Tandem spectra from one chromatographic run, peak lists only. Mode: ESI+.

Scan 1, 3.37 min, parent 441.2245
(230.140 100)
(110.071 77)
(212.130 54)
(155.084 50)
(86.099 41)
(229.155 41)
(120.081 32)
(143.117 32)
(200.143 30)
(164.105 28)

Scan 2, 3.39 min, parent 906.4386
(906.444 100)
(674.301 48)
(656.291 46)
(516.227 27)
(787.397 27)
(769.370 26)
(527.250 21)
(385.131 18)
(387.189 17)
(706.329 17)

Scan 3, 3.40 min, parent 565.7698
(427.100 100)
(279.132 93)
(511.125 79)
(409.087 71)
(529.132 51)
(481.113 51)
(189.122 46)
(547.142 46)
(201.120 31)
(391.081 31)

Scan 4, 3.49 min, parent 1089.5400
(1089.543 100)
(729.348 23)
(842.406 15)
(843.436 11)
(730.344 11)
(1071.561 9)
(707.337 9)
(712.335 9)
(711.327 8)
(908.423 8)

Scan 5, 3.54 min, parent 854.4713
(668.373 100)
(555.289 68)
(651.355 36)
(538.264 36)
(669.375 33)
(854.474 31)
(187.109 20)
(652.348 20)
(556.294 19)
(623.361 18)

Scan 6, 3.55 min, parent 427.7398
(187.108 100)
(229.154 33)
(215.140 29)
(200.103 19)
(129.101 15)
(86.095 15)
(136.075 13)
(201.123 13)
(217.132 12)
(314.150 12)

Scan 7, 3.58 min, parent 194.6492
(84.078 100)
(130.086 30)
(110.073 14)
(103.057 9)
(120.075 6)
(86.090 5)
(129.103 4)
(83.056 4)
(155.084 4)
(176.063 4)

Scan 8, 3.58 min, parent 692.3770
(413.170 100)
(342.132 84)
(431.178 41)
(360.148 39)
(240.134 33)
(692.384 30)
(689.371 29)
(414.174 26)
(690.372 19)
(343.134 19)

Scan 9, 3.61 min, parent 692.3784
(373.209 100)
(260.123 83)
(345.211 69)
(472.275 48)
(203.103 42)
(413.170 37)
(342.126 36)
(242.113 35)
(215.139 24)
(689.372 22)

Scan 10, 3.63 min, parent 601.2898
(201.123 100)
(229.115 29)
(245.113 25)
(147.074 14)
(442.273 14)
(136.074 14)
(330.163 13)
(244.131 12)
(383.195 12)
(312.155 12)

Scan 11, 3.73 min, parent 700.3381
(431.182 100)
(187.106 99)
(215.141 75)
(544.260 64)
(159.112 56)
(516.265 50)
(485.260 37)
(698.348 34)
(244.130 34)
(526.250 34)

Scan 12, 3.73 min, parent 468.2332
(187.106 100)
(136.073 47)
(201.123 36)
(129.104 35)
(120.084 25)
(110.072 25)
(215.137 23)
(147.114 22)
(173.129 21)
(468.239 20)

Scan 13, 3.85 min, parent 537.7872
(173.129 100)
(201.123 85)
(129.103 39)
(229.153 34)
(187.145 27)
(199.179 25)
(229.117 25)
(245.113 24)
(187.111 24)
(243.135 23)

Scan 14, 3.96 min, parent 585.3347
(230.079 100)
(171.150 41)
(300.196 35)
(343.166 34)
(230.150 29)
(129.104 22)
(199.146 22)
(247.114 19)
(314.175 16)
(242.150 16)

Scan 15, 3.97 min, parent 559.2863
(129.104 100)
(201.126 70)
(215.142 53)
(147.080 48)
(447.233 47)
(156.080 47)
(229.154 44)
(200.140 41)
(229.119 40)
(183.152 39)

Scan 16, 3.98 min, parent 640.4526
(244.167 100)
(284.198 70)
(171.114 46)
(640.443 26)
(143.120 16)
(285.203 14)
(245.167 14)
(226.156 12)
(357.255 10)
(129.104 9)

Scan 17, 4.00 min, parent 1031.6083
(480.281 100)
(481.285 28)
(498.293 18)
(462.271 18)
(516.302 9)
(482.281 8)
(499.296 6)
(1031.598 5)
(463.275 5)

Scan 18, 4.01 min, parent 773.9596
(480.287 100)
(481.289 32)
(498.298 21)
(462.277 21)
(482.287 10)
(516.314 8)
(463.279 7)
(499.298 7)
(517.311 3)

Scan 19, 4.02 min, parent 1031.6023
(480.284 100)
(481.287 28)
(498.296 24)
(462.274 18)
(516.307 9)
(482.287 7)
(1031.608 7)
(499.297 7)
(463.276 5)

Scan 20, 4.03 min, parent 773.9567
(480.284 100)
(481.287 29)
(498.294 22)
(462.272 21)
(516.304 9)
(482.284 8)
(499.297 6)
(463.277 6)
(126.024 4)
(337.256 3)

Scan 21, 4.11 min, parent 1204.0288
(1031.595 100)
(1032.594 65)
(480.274 46)
(1033.612 28)
(481.281 20)
(500.288 14)
(516.300 14)
(498.301 12)
(517.304 8)
(463.270 7)

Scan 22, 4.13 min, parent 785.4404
(480.283 100)
(538.279 56)
(481.283 38)
(462.265 30)
(482.277 25)
(463.279 17)
(498.293 17)
(499.289 17)
(516.298 16)
(539.278 15)

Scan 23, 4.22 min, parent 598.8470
(242.148 100)
(157.133 57)
(185.129 48)
(327.237 32)
(355.237 17)
(328.243 12)
(185.164 12)
(243.152 11)
(143.121 11)
(275.170 10)

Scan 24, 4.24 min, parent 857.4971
(599.857 100)
(600.354 78)
(600.853 30)
(480.272 18)
(598.848 16)
(601.359 11)
(355.237 9)
(454.270 9)
(481.288 8)
(498.285 6)

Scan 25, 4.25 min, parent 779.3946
(480.277 100)
(498.278 31)
(482.272 30)
(462.264 28)
(496.267 28)
(481.280 27)
(478.253 21)
(463.266 16)
(464.275 14)
(337.244 11)

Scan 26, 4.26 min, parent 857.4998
(599.860 100)
(600.358 67)
(480.286 56)
(481.282 32)
(498.287 26)
(600.866 22)
(454.261 16)
(482.284 16)
(279.136 15)
(600.315 15)

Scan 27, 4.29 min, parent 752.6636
(279.131 100)
(478.260 49)
(496.274 35)
(480.281 32)
(185.130 26)
(462.264 26)
(497.277 26)
(280.134 25)
(213.158 19)
(244.124 19)

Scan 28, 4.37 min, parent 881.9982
(462.265 100)
(498.282 25)
(480.285 23)
(480.264 17)
(464.266 14)
(499.287 12)
(465.288 11)
(501.168 10)
(481.264 10)
(855.397 10)

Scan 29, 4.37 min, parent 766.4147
(462.266 100)
(480.277 75)
(498.289 59)
(516.298 33)
(463.270 33)
(464.277 20)
(481.283 20)
(499.289 17)
(337.251 12)
(517.302 10)

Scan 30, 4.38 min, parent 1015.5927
(462.265 100)
(480.276 65)
(498.285 44)
(463.269 32)
(516.295 19)
(481.281 16)
(499.290 14)
(464.275 12)
(337.251 8)
(517.298 6)

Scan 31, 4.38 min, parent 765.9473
(462.264 100)
(480.275 59)
(498.288 53)
(516.297 25)
(463.269 22)
(464.277 18)
(481.279 17)
(499.287 15)
(337.252 13)
(517.301 10)

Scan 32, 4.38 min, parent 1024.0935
(498.287 100)
(516.300 78)
(480.278 42)
(462.266 40)
(1015.592 38)
(517.300 29)
(1016.595 26)
(499.289 26)
(481.279 18)
(463.270 12)

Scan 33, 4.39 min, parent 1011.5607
(462.265 100)
(480.276 57)
(498.288 52)
(516.295 24)
(481.278 22)
(463.272 19)
(337.248 17)
(499.285 13)
(464.270 10)
(480.219 5)

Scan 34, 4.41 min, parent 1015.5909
(462.264 100)
(480.274 65)
(498.285 56)
(463.267 31)
(516.295 17)
(464.281 16)
(499.293 15)
(481.285 11)
(517.301 10)
(337.248 9)

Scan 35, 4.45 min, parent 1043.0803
(1031.588 100)
(516.293 67)
(498.287 57)
(462.266 55)
(1032.590 52)
(480.270 29)
(517.298 21)
(481.277 21)
(1033.601 19)
(463.270 18)

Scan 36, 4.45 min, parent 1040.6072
(1031.585 100)
(1032.594 77)
(498.286 72)
(480.273 61)
(516.296 40)
(462.261 34)
(517.295 34)
(1033.590 33)
(499.291 27)
(533.319 23)

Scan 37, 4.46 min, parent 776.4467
(462.265 100)
(480.276 69)
(498.287 61)
(516.297 33)
(463.268 31)
(481.280 20)
(499.290 19)
(517.300 11)
(337.251 10)
(464.265 10)

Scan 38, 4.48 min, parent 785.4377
(538.284 100)
(462.267 83)
(480.276 54)
(516.297 35)
(539.284 34)
(463.268 28)
(498.287 22)
(499.288 21)
(520.272 15)
(540.294 12)

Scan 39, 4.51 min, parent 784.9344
(538.280 100)
(462.267 85)
(480.273 39)
(498.288 39)
(516.302 25)
(463.271 24)
(539.279 23)
(520.273 21)
(499.295 17)
(337.257 15)

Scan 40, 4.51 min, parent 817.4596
(462.266 100)
(480.272 42)
(463.269 31)
(498.291 26)
(481.270 20)
(464.263 18)
(337.248 12)
(532.243 11)
(482.279 9)
(499.294 9)

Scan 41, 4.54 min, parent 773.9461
(462.266 100)
(480.276 71)
(498.287 63)
(516.298 35)
(463.269 29)
(481.279 20)
(499.289 19)
(517.301 11)
(337.251 9)
(464.268 9)

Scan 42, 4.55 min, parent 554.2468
(554.244 100)
(536.230 23)
(213.089 9)
(500.220 8)
(216.145 7)
(539.236 7)
(219.084 7)
(120.082 7)
(199.112 6)
(183.126 6)

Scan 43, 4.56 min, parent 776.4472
(462.264 100)
(480.276 70)
(498.287 57)
(463.267 34)
(516.295 28)
(499.289 20)
(481.280 19)
(337.251 12)
(464.270 10)
(517.300 10)

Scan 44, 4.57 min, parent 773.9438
(462.266 100)
(480.276 74)
(498.287 65)
(516.298 35)
(463.269 30)
(481.278 20)
(499.292 19)
(517.301 11)
(464.268 9)
(337.251 7)

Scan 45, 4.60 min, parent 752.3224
(462.266 100)
(120.080 85)
(263.103 83)
(219.110 60)
(376.149 52)
(202.089 49)
(337.250 41)
(463.268 38)
(274.097 27)
(320.123 26)

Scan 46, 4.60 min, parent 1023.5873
(516.300 100)
(498.288 92)
(462.264 81)
(480.279 38)
(463.268 35)
(1015.594 29)
(499.292 23)
(517.297 16)
(1014.596 12)
(1013.607 11)

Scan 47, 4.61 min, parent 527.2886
(243.170 100)
(462.264 44)
(171.111 19)
(244.167 19)
(337.251 17)
(484.251 15)
(502.261 13)
(463.272 12)
(120.082 11)
(480.262 10)

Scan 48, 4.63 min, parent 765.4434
(462.266 100)
(480.275 77)
(498.289 59)
(463.266 34)
(516.295 30)
(481.276 23)
(499.289 20)
(337.250 19)
(517.303 12)
(464.279 11)

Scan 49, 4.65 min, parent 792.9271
(462.265 100)
(480.277 61)
(326.243 55)
(227.173 45)
(425.311 40)
(498.288 34)
(588.377 28)
(463.267 24)
(199.181 21)
(516.297 18)

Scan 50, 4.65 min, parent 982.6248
(462.265 100)
(480.277 50)
(498.287 40)
(516.297 26)
(463.269 25)
(481.277 20)
(337.250 14)
(499.293 13)
(500.294 10)
(517.305 8)

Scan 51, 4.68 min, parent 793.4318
(462.268 100)
(480.272 71)
(498.289 32)
(326.240 31)
(538.281 28)
(463.266 27)
(481.277 25)
(337.255 23)
(227.176 19)
(425.310 18)

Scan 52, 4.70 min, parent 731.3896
(263.138 100)
(277.153 57)
(462.264 50)
(342.201 39)
(480.278 22)
(455.288 21)
(215.139 18)
(120.080 16)
(136.072 16)
(159.098 15)

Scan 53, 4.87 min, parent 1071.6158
(556.333 100)
(520.309 88)
(521.318 41)
(578.316 34)
(557.332 31)
(558.328 27)
(502.300 20)
(498.282 17)
(538.317 16)
(520.253 15)

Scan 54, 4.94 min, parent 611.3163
(201.120 100)
(229.114 28)
(202.129 21)
(86.096 19)
(136.076 14)
(84.078 12)
(279.095 10)
(129.103 10)
(412.277 8)
(173.134 8)

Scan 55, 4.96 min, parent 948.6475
(466.314 100)
(430.291 35)
(467.318 29)
(448.303 28)
(412.281 21)
(431.295 10)
(488.296 10)
(449.306 8)
(931.623 7)
(483.341 6)

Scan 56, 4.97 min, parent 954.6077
(488.296 100)
(489.301 31)
(466.315 10)
(412.282 9)
(467.317 9)
(430.296 8)
(490.303 5)
(413.291 5)
(448.307 5)
(468.319 4)

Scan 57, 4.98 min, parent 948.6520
(466.317 100)
(430.295 34)
(467.322 28)
(448.305 24)
(412.286 23)
(431.297 13)
(449.309 8)
(483.343 7)
(931.643 6)
(488.299 6)

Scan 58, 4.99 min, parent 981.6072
(464.284 100)
(466.312 36)
(430.293 34)
(465.292 34)
(412.281 27)
(482.292 25)
(448.304 24)
(483.301 16)
(467.314 15)
(449.304 12)

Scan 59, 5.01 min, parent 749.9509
(464.281 100)
(482.292 29)
(465.284 26)
(483.293 12)
(466.282 8)
(500.303 4)
(484.293 3)

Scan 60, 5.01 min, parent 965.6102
(464.279 100)
(466.312 64)
(430.290 58)
(412.281 48)
(475.167 34)
(465.287 32)
(482.296 22)
(431.299 21)
(448.307 19)
(413.285 17)

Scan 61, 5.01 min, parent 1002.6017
(464.281 100)
(465.284 35)
(482.292 34)
(483.293 11)
(466.281 9)
(500.303 9)
(484.293 3)

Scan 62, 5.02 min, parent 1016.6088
(464.282 100)
(482.290 44)
(465.287 29)
(498.284 24)
(480.279 20)
(522.284 19)
(500.305 16)
(462.270 16)
(483.293 9)
(516.303 8)

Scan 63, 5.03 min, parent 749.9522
(464.281 100)
(482.291 28)
(465.284 27)
(483.299 9)
(466.281 8)
(500.294 5)

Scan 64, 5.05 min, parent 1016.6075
(464.283 100)
(482.293 38)
(522.289 31)
(465.284 30)
(462.264 26)
(480.275 25)
(498.289 20)
(500.307 17)
(483.298 13)
(466.281 11)

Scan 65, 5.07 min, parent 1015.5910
(464.279 100)
(482.292 92)
(516.291 55)
(498.286 48)
(500.302 42)
(480.273 30)
(517.319 30)
(465.285 29)
(483.293 28)
(1015.600 23)

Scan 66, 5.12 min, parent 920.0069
(230.113 100)
(301.150 86)
(231.119 13)
(302.157 9)
(284.127 9)
(454.229 8)
(86.096 8)
(288.144 7)
(371.190 6)
(709.326 6)

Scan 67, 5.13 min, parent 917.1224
(301.148 100)
(230.112 67)
(302.147 21)
(464.273 19)
(201.122 17)
(502.301 13)
(415.190 11)
(480.275 10)
(556.323 10)
(481.286 10)

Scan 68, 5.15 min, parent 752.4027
(263.101 100)
(364.148 49)
(235.110 36)
(365.154 29)
(247.109 22)
(318.139 21)
(340.200 20)
(553.309 19)
(156.076 17)
(236.111 15)

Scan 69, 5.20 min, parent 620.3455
(540.004 100)
(477.989 37)
(558.016 29)
(415.971 22)
(475.987 19)
(201.105 18)
(455.988 18)
(393.971 18)
(229.100 16)
(413.975 14)

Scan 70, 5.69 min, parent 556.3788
(556.378 100)
(175.118 57)
(255.109 39)
(211.206 24)
(268.227 23)
(196.064 22)
(272.134 22)
(213.088 13)
(312.129 13)
(158.094 12)

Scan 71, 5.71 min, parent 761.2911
(299.133 100)
(475.162 32)
(300.137 18)
(476.167 8)

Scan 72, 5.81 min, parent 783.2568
(309.110 100)
(184.067 65)
(321.109 27)
(607.230 24)
(299.126 18)
(310.112 12)
(497.138 10)
(608.246 7)
(277.119 7)
(185.159 6)

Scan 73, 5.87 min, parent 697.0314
(488.244 100)
(559.276 88)
(242.143 67)
(672.357 36)
(243.124 32)
(86.094 25)
(560.277 23)
(355.223 20)
(489.240 19)
(197.122 18)

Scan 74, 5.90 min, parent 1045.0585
(488.250 100)
(431.228 36)
(317.188 32)
(246.151 27)
(559.295 26)
(489.247 25)
(801.419 25)
(175.116 24)
(672.368 23)
(560.292 17)

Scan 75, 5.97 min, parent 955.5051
(376.177 100)
(275.130 52)
(504.236 51)
(617.321 33)
(257.126 29)
(377.187 24)
(358.169 18)
(242.149 15)
(471.251 12)
(505.237 12)

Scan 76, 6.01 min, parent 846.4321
(415.206 100)
(119.084 97)
(281.133 32)
(135.078 32)
(437.185 31)
(416.210 25)
(120.086 10)
(147.062 7)
(432.232 5)
(417.209 5)

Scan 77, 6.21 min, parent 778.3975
(313.273 100)
(184.072 73)
(532.305 73)
(140.073 24)
(533.300 24)
(562.311 21)
(220.040 15)
(514.291 13)
(515.299 12)
(544.309 11)

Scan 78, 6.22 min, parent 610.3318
(337.272 100)
(399.324 27)
(338.273 18)
(220.036 11)
(109.101 10)
(400.332 9)
(263.237 7)
(184.074 7)
(237.184 7)
(104.108 7)

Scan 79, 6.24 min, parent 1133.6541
(494.324 100)
(495.327 25)
(516.305 12)
(496.323 5)
(104.105 4)
(184.069 3)

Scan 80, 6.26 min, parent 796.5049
(516.304 100)
(457.233 65)
(104.105 60)
(517.305 42)
(458.241 11)
(518.308 8)
(516.195 6)
(337.258 5)
(146.981 5)
(495.299 5)

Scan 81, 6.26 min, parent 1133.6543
(494.324 100)
(516.302 25)
(495.326 24)
(496.341 7)
(337.271 6)
(616.343 6)
(104.100 5)
(516.243 5)
(184.074 4)
(479.316 4)

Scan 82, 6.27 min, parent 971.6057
(494.325 100)
(495.326 26)
(184.073 13)
(104.106 10)
(496.337 5)
(337.276 4)

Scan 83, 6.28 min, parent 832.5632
(516.305 100)
(457.230 60)
(104.106 51)
(517.307 30)
(337.267 13)
(458.225 12)
(518.294 11)
(184.068 9)
(743.460 9)
(473.179 8)

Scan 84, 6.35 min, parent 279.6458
(184.072 100)
(124.999 43)
(240.096 37)
(181.026 18)
(198.966 17)
(112.990 16)
(104.107 15)
(216.979 14)
(172.950 13)
(86.094 13)

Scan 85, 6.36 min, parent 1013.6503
(184.071 100)
(520.335 58)
(494.320 34)
(521.344 21)
(542.312 15)
(1013.661 11)
(495.322 10)
(543.314 9)
(508.334 7)
(522.340 7)

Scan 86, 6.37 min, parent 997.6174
(520.336 100)
(184.072 51)
(521.339 28)
(522.342 4)

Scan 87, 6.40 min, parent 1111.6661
(184.071 100)
(544.336 81)
(568.334 63)
(494.317 37)
(545.341 27)
(566.302 26)
(638.327 21)
(520.341 20)
(495.327 16)
(542.315 16)

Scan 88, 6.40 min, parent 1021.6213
(184.071 100)
(544.339 85)
(520.335 55)
(545.340 33)
(542.320 17)
(313.267 17)
(185.074 12)
(590.323 10)
(478.290 10)
(521.349 10)

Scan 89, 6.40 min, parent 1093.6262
(616.340 100)
(617.347 36)
(520.339 34)
(184.071 30)
(598.327 24)
(532.300 21)
(580.323 18)
(568.337 15)
(618.342 11)
(521.332 10)

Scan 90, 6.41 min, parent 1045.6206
(184.071 100)
(544.335 46)
(568.343 43)
(545.341 26)
(520.330 24)
(542.311 19)
(566.314 18)
(595.292 14)
(478.286 12)
(521.333 12)

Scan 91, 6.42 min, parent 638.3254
(339.286 100)
(433.232 58)
(220.033 31)
(188.091 23)
(337.276 23)
(602.308 22)
(638.322 22)
(434.245 20)
(206.106 17)
(195.002 15)

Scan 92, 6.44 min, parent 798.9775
(104.106 100)
(542.316 46)
(520.337 18)
(521.339 9)
(483.247 7)
(544.331 7)
(543.312 7)
(184.073 5)
(484.244 4)
(105.107 4)

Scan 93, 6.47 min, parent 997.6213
(520.339 100)
(521.342 33)
(544.336 28)
(542.322 19)
(184.072 15)
(545.340 10)
(522.344 4)

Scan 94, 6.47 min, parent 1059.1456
(520.341 100)
(542.321 95)
(544.336 47)
(543.322 36)
(521.341 22)
(104.102 17)
(184.071 8)
(522.315 8)
(568.337 7)
(522.343 6)

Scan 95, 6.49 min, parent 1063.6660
(520.338 100)
(544.336 88)
(542.316 66)
(104.107 44)
(184.071 37)
(543.320 35)
(545.341 33)
(521.346 29)
(544.284 13)
(608.311 12)

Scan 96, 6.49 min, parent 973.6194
(520.340 100)
(521.341 29)
(184.074 17)
(104.104 6)
(522.354 5)
(542.326 4)
(185.071 4)
(313.269 4)
(543.318 4)
(502.338 3)

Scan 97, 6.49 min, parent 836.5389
(542.322 100)
(104.105 40)
(483.248 33)
(543.322 20)
(543.264 10)
(184.068 9)
(484.252 8)
(172.989 7)
(544.352 7)
(540.306 6)

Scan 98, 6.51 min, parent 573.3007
(184.073 100)
(313.272 50)
(314.278 18)
(155.008 14)
(185.077 10)
(212.102 8)
(95.085 7)
(98.983 6)
(173.022 5)
(124.999 5)

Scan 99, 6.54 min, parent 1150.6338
(642.359 100)
(643.368 37)
(508.340 27)
(606.339 18)
(624.345 14)
(558.317 13)
(625.351 8)
(607.340 8)
(644.362 6)
(559.317 6)

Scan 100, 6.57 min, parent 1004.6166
(184.071 100)
(496.333 92)
(497.338 20)
(508.337 5)
(185.075 5)
(498.342 4)
(313.269 3)
(518.321 3)

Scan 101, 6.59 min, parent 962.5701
(454.291 100)
(313.272 54)
(455.295 24)
(436.282 23)
(184.070 13)
(314.276 11)
(437.281 9)
(393.241 8)
(518.322 8)
(508.343 6)

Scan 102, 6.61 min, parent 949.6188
(184.073 100)
(496.348 94)
(497.343 26)
(454.310 13)
(313.282 8)
(498.255 7)
(498.344 6)
(498.286 5)
(185.077 5)
(455.289 4)

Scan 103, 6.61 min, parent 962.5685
(454.287 100)
(313.272 48)
(436.283 21)
(455.293 14)
(437.292 9)
(393.247 7)
(314.261 7)
(282.280 6)
(454.194 6)
(456.288 5)

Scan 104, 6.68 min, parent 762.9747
(104.106 100)
(518.318 17)
(762.977 11)
(496.347 9)
(105.108 8)
(478.315 5)
(459.250 4)
(519.332 3)

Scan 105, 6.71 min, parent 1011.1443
(496.336 100)
(518.321 25)
(497.337 23)
(104.105 6)
(519.316 5)
(498.340 4)

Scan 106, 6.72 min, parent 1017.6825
(496.333 100)
(522.349 64)
(184.071 46)
(1017.675 36)
(518.313 32)
(497.336 29)
(523.353 17)
(519.318 12)
(104.106 10)
(520.328 8)

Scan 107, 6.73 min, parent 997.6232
(184.071 100)
(522.345 63)
(518.315 22)
(496.335 14)
(497.339 13)
(104.107 10)
(523.345 7)
(480.295 7)
(519.320 7)
(498.332 6)

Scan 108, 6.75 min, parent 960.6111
(480.292 100)
(339.276 29)
(481.295 29)
(462.285 20)
(482.302 9)
(340.280 8)
(463.284 4)
(522.344 4)
(184.061 4)
(419.241 3)

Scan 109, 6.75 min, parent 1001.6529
(184.072 100)
(522.351 98)
(523.351 27)
(524.367 5)
(480.301 5)
(185.073 5)
(520.326 5)
(518.322 5)
(496.331 4)
(104.106 4)

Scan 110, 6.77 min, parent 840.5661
(544.342 100)
(485.266 37)
(545.347 27)
(486.275 11)
(146.982 11)
(542.327 8)
(546.347 5)
(483.252 3)

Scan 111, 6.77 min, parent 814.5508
(518.324 100)
(459.247 34)
(519.326 26)
(104.107 24)
(460.253 8)
(520.336 5)

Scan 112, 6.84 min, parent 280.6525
(184.074 100)
(210.969 14)
(112.991 13)
(216.978 12)
(104.108 12)
(130.999 10)
(185.077 10)
(154.940 9)
(190.956 9)
(198.968 8)

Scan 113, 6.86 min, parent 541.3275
(485.258 100)
(104.106 73)
(504.342 9)
(146.978 8)
(486.258 8)
(339.293 8)
(184.072 6)
(485.147 4)
(504.286 4)

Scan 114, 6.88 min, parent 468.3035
(327.287 100)
(328.291 37)
(296.293 30)
(155.006 15)
(313.270 13)
(98.983 11)
(297.298 6)
(216.064 4)
(173.015 4)
(110.070 3)

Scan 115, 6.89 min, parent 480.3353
(184.072 100)
(104.106 63)
(181.024 42)
(125.001 38)
(240.100 15)
(86.095 15)
(339.295 8)
(126.000 7)
(105.103 4)
(185.067 4)

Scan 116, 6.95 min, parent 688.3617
(214.069 100)
(166.050 73)
(341.302 60)
(196.057 52)
(232.075 23)
(342.298 12)
(120.043 12)
(150.054 12)
(197.058 10)
(167.056 8)

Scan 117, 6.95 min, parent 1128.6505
(644.382 100)
(645.383 42)
(608.356 15)
(560.326 14)
(626.374 12)
(646.386 11)
(627.378 9)
(645.313 6)
(610.359 6)
(152.069 6)

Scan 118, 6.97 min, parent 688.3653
(214.069 100)
(166.049 99)
(341.302 83)
(196.059 74)
(232.078 32)
(604.322 13)
(342.307 13)
(120.044 13)
(178.048 11)
(215.071 10)

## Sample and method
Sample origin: Mus musculus
Mass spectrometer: maXis
Study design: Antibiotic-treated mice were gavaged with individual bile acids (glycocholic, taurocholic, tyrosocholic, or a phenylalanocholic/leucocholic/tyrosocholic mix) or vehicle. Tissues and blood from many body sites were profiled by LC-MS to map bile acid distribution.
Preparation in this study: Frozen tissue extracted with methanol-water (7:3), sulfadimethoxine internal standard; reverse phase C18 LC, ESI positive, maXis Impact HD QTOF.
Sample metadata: health: healthy; material: duodenum; method: C18 reverse phase, ESI positive, maXis Impact HD; background: antibiotic treated (ampicillin, vancomycin, neomycin, metronidazole); extract: methanol-water (7:3); treatment: gavage of Glycocholic acid
Data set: Antibiotic Mice All Tissue
Tags: Antibiotics, Bile Acids, Mice tissue
